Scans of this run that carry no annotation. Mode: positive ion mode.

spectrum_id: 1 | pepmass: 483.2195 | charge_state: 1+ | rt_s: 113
82.9137	4
82.9190	5
126.0661	100
169.1455	5
242.1120	12
334.6589	9
334.7041	19
423.0030	8

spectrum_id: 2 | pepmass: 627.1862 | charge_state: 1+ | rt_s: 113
174.0383	100
259.7662	4
325.0875	16
334.6817	14
334.7455	5

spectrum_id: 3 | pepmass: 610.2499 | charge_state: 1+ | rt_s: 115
191.0697	14
222.1121	44
250.1060	6
252.1226	100
448.1950	11
610.2482	12

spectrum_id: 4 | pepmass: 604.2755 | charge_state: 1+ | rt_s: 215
167.0707	15
211.9080	7
227.0908	10
230.9330	7
246.1486	100
322.9927	6
474.3969	9
549.7726	11
604.2763	48

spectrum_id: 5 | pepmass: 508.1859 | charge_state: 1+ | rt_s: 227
105.9080	4
109.9257	5
140.9944	4
158.9967	19
301.7321	5
303.1277	11
305.1047	48
311.9684	5
321.1380	16
323.1165	49
341.1274	5
347.1165	52
365.1265	14
422.8987	6
467.1581	100
467.2209	9
485.1695	73
508.1819	8

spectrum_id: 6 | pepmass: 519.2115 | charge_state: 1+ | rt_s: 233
329.1631	11
473.2055	100
491.2141	6
519.2112	15

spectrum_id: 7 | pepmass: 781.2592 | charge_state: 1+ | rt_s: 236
60.9383	4
146.9072	5
219.0176	12
237.0276	18
275.0183	6
305.0324	10
319.0497	9
377.0526	10
395.0641	74
413.0233	8
413.0751	100
425.1471	12
436.0908	6
566.2155	5
755.7848	6

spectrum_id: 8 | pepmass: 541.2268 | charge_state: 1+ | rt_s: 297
223.1294	5
277.1769	85
293.1716	5
477.2662	4
497.2367	32
541.2242	100

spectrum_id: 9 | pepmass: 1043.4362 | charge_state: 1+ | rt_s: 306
437.1841	34
455.1945	47
497.2057	100
541.1973	12

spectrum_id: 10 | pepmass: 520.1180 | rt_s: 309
125.0961	7
127.1117	7
143.1065	25
145.1010	5
201.1635	11
219.1740	19
237.1844	7
271.0596	63
272.0630	100
520.1161	12

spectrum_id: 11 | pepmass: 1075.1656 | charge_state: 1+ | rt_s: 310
82.9001	4
309.0074	7
327.0175	17
345.0279	72
363.0371	14
369.0262	8
381.0296	5
383.0475	5
387.0369	13
399.0348	5
411.0362	7
453.0509	5
471.0604	19
489.0716	12
495.0611	9
507.0818	25
513.0672	19
531.0797	100
549.0919	23
554.0953	5
557.0620	7
575.0735	15
579.0598	10
611.2960	5
746.1809	6
783.1242	9
932.3651	4
945.1722	15
987.1806	34

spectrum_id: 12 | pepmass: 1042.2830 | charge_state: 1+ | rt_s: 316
80.0405	6
163.0387	73
177.0542	21
275.2486	7
287.8977	7
317.0649	94
345.0602	100
346.0690	52
347.0758	25
375.7851	7
507.0924	26
747.5660	8

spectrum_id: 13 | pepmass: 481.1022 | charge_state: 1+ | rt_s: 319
98.9754	5
201.0067	9
209.0119	6
219.0173	73
219.2753	4
223.0280	9
237.0278	77
241.0376	8
255.0369	5
273.0420	11
291.0549	20
299.0454	7
301.0590	56
315.0544	10
319.0698	100
333.0598	5
335.0429	49
337.0573	6
347.0649	68
349.0575	8
353.0540	37
417.0842	9
435.0953	100
453.1054	11
476.1148	5
481.1008	11

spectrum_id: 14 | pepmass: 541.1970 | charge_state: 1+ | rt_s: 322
293.1422	5
311.1526	5
335.1518	4
437.1840	61
441.1702	4
455.1947	100
473.2046	6
497.2051	39
541.2050	44

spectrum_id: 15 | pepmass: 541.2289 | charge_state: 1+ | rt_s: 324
82.9030	5
170.8547	4
217.1208	8
220.2350	3
243.0470	4
287.0373	12
293.1420	8
293.1736	5
311.1525	4
316.7105	3
335.1523	10
353.1621	8
379.2411	3
413.1440	5
437.1825	34
441.1736	56
455.1933	53
479.2234	8
481.2021	24
497.2038	38
509.1987	6
523.2120	11
541.2211	100

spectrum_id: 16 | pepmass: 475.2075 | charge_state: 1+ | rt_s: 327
271.0598	11
439.2297	91
475.2067	100

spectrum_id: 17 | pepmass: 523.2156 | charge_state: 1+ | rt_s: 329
62.9012	3
88.8991	3
217.0810	4
289.0533	4
334.6513	8
334.7022	3
479.2237	24
505.2026	6
523.2144	100

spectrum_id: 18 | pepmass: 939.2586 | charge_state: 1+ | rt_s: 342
98.9762	7
116.9859	5
158.9964	29
173.0118	9
177.0064	13
191.0241	6
201.0074	6
219.0174	33
237.0271	12
259.0636	10
261.0273	15
279.0376	7
283.0650	18
285.0819	5
301.0740	26
325.0746	16
343.0845	29
345.0627	8
355.0840	6
357.0882	4
369.0631	9
385.0963	5
403.1059	32
421.1176	7
445.1162	100
463.1235	6
484.5883	4
489.1057	18
567.3001	4
590.8815	4
747.4523	5
925.9838	5

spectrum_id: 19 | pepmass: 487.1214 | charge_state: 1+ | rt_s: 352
245.0635	7
289.0528	100
487.1165	14

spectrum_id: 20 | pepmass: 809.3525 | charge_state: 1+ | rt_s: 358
57.0128	5
170.9546	6
296.0416	7
334.6840	26
334.7684	6
388.4572	7
423.4198	7
651.0153	8
746.2986	10
809.3509	100

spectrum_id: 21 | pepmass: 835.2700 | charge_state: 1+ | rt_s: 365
219.0168	4
313.2738	6
351.1110	100
369.1217	27
393.1215	87
411.1307	4
437.1114	4

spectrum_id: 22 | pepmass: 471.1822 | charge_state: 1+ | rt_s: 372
172.9528	4
210.9681	5
288.3209	4
290.2160	4
317.1784	40
335.1874	9
381.2098	4
397.1459	7
427.2309	7
453.1709	85
453.2310	7
471.1799	100

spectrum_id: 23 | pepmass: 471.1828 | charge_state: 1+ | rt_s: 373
210.9669	3
317.1779	37
335.1877	8
397.1450	9
453.1060	5
453.1707	85
471.1809	100

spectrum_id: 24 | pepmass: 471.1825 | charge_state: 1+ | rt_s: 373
82.9208	4
172.9522	4
210.9673	5
228.9787	6
317.1783	31
334.6745	10
334.7161	6
335.1897	12
397.1429	6
453.1706	78
471.1814	100

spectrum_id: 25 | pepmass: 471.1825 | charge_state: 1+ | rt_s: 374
154.9419	4
210.9676	4
228.9773	6
259.8164	3
317.1786	41
335.1891	13
343.1284	5
362.8181	4
397.1436	7
438.1185	3
446.1874	3
453.1711	74
471.1809	100

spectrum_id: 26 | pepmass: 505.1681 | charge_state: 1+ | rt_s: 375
185.0415	2
203.1800	2
204.1817	2
227.0515	3
245.0629	16
257.1144	29
271.0402	3
289.0531	12
419.1660	11
461.1742	43
505.1645	100

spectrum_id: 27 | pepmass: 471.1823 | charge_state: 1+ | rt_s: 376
172.9521	4
186.9111	3
210.9674	7
228.9788	5
317.1787	38
335.1880	7
343.1289	8
397.1438	6
410.8943	3
453.1710	78
453.2310	6
471.1811	100

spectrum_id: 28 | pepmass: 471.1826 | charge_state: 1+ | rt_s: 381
172.9517	4
210.9678	4
228.9767	5
317.1782	37
335.1876	8
343.1279	7
397.1445	6
453.1706	82
471.1812	100

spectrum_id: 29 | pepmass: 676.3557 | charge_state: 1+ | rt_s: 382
97.0289	4
97.0653	12
124.0133	5
136.0617	100
178.8031	4
232.1184	8
241.1069	7
250.1301	15
294.1198	9
376.1610	14
394.1711	17
412.1823	7
438.1615	42
456.1727	8
572.4875	5
638.6208	4
676.3534	7

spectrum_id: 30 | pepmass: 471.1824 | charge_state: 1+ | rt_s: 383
82.9077	3
210.9679	4
228.9782	5
317.1782	33
334.6583	4
334.6972	12
335.1892	8
343.1282	5
397.1443	6
453.1711	82
471.1814	100

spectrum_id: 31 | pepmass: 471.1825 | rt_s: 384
172.9517	3
210.9678	4
317.1779	31
334.6619	3
334.6998	9
335.1895	6
343.1313	6
397.1435	5
453.1711	68
471.1814	100

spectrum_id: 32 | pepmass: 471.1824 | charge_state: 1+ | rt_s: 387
154.9429	4
172.9522	3
210.9670	4
228.9781	6
317.1783	41
335.1887	12
397.1429	5
423.2296	5
453.1711	82
471.1815	100

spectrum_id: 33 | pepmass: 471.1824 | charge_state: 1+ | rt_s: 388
228.9772	7
317.1783	40
335.1897	11
343.1270	6
386.6615	3
397.1462	7
423.2340	5
453.1711	74
471.1815	100

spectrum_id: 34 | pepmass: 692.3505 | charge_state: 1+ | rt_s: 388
97.0652	11
152.0566	100
167.0159	5
425.8539	5
436.1464	20
454.1570	16
472.1680	24
672.1878	5

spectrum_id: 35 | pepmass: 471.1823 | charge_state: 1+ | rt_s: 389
172.9529	3
228.9785	8
317.1785	34
334.6676	7
334.7099	9
335.1886	11
343.1297	4
397.1453	6
453.1708	84
471.1814	100

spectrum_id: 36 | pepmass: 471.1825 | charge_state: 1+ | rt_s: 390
82.9278	4
154.0686	4
228.9790	4
317.1788	34
334.6648	5
334.7041	12
335.1884	11
343.1283	4
397.1447	7
453.1712	81
471.1815	100

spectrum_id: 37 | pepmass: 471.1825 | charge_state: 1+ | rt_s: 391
60.0187	3
210.9678	5
228.9773	7
244.2202	3
317.1787	34
335.1895	8
344.4083	3
397.1473	4
422.4214	4
453.1706	77
471.1807	100

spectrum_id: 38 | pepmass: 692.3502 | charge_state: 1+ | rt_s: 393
62.0190	4
97.0658	7
152.0566	100
154.1925	5
350.9813	6
410.9744	6
436.1458	14
443.2422	5
454.1574	13
472.1661	15
476.2135	5
636.9891	6
674.3344	7

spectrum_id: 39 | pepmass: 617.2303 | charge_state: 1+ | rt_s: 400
50.0762	2
63.9659	1
144.9809	2
154.8594	2
206.8150	2
246.9586	3
264.9684	6
271.3066	2
282.9789	18
300.9911	10
305.9961	2
317.1783	15
335.1878	4
357.0154	6
375.0244	4
391.2135	4
557.2090	2
561.1988	2
570.8424	2
599.2255	3
617.2295	100

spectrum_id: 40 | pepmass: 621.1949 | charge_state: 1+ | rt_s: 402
199.1117	9
245.1170	19
271.0599	100
271.0896	5
299.0548	28
334.6990	7
334.7353	6
546.8960	4

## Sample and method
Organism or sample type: Matricaria chamomilla var. recutita
MS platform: Orbitrap Fusion
Material: flower
Setting: botanical garden, adult live plants
Study: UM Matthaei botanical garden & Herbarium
